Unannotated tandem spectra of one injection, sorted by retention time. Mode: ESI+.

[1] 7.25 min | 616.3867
peak_mz: 80.9467; 99.0823; 123.0389; 133.0828; 143.1032; 181.0838; 193.0806; 269.9373; 321.2304; 329.1521; 331.9501; 351.9568; 393.9741; 413.9781; 455.9874; 475.9947; 477.9873; 540.0021; 558.0066; 613.9076; 616.3779
int: 1970; 1407; 2546; 3982; 1367; 1086; 1045; 1340; 1730; 1689; 1099; 1153; 1099; 2279; 1943; 2695; 4704; 7333; 3164; 1260; 9999

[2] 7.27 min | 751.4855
peak_mz: 89.0602; 101.0603; 133.0884; 147.1008; 177.1119; 343.2295; 749.4449
int: 6320; 3289; 9999; 5757; 4113; 3550; 5195

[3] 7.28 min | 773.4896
peak_mz: 123.0401; 133.0865; 171.0985; 177.1124; 319.1552; 325.1206; 343.2209; 577.3489; 773.4885
int: 773; 760; 529; 617; 567; 480; 685; 517; 9999

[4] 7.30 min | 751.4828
peak_mz: 89.0591; 133.0841; 169.0465; 177.1222; 200.1174; 413.1821; 749.4517; 751.4750
int: 989; 641; 536; 524; 848; 447; 712; 9999

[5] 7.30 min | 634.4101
peak_mz: 89.0617; 133.0830; 147.1012; 209.0731; 265.1399; 275.0402; 355.2110; 631.0488; 631.7231; 632.8806; 634.4025
int: 613; 472; 419; 514; 398; 414; 514; 456; 666; 655; 9999

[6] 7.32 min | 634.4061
peak_mz: 85.0644; 89.0613; 103.0775; 133.0831; 184.0704; 191.1260; 237.1087; 253.1373; 281.1835; 343.2193; 403.2276; 631.3866; 631.4565; 631.8913; 632.4038; 632.8913; 634.4054
int: 588; 1017; 539; 539; 399; 379; 798; 394; 394; 379; 484; 479; 454; 434; 379; 469; 9999

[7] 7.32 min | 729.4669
peak_mz: 85.0632; 87.0443; 89.0537; 123.0818; 133.0859; 181.0846; 200.1194; 265.0989; 295.1484; 369.1853; 399.2006; 708.4444; 729.4647
int: 383; 600; 383; 392; 604; 351; 406; 351; 443; 484; 351; 471; 9999

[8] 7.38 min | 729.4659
peak_mz: 133.0836; 138.0675; 369.1844; 726.4495; 729.4669
int: 1012; 626; 651; 490; 9999

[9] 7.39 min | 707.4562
peak_mz: 89.0587; 101.0608; 103.0753; 143.1075; 161.1160; 172.1084; 177.1095; 191.1284; 197.0749; 707.4503
int: 412; 295; 553; 364; 344; 333; 481; 282; 306; 9999

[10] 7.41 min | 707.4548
peak_mz: 85.0643; 133.0859; 179.0700; 181.0814; 222.0813; 269.1368; 403.2311; 487.2849; 707.4547
int: 540; 679; 451; 331; 297; 305; 416; 339; 9999

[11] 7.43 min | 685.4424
peak_mz: 89.0631; 99.0837; 101.0613; 123.0423; 129.0904; 137.0596; 143.1067; 147.1039; 181.0814; 277.1370; 683.3906; 685.4382
int: 643; 553; 467; 633; 487; 422; 518; 965; 452; 493; 437; 9999

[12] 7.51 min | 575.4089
peak_mz: 123.0419; 123.0795; 181.0821; 461.2767; 573.3629; 575.4133
int: 359; 327; 359; 303; 327; 9999

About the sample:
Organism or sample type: Diceros bicornis
MS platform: maXis
Preparation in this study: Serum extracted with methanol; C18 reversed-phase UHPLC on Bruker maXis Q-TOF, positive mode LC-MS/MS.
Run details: treatment: undigested; material: serum; extract: methanol
Title: SD Zoo - Rhino serum - 2020
Accession: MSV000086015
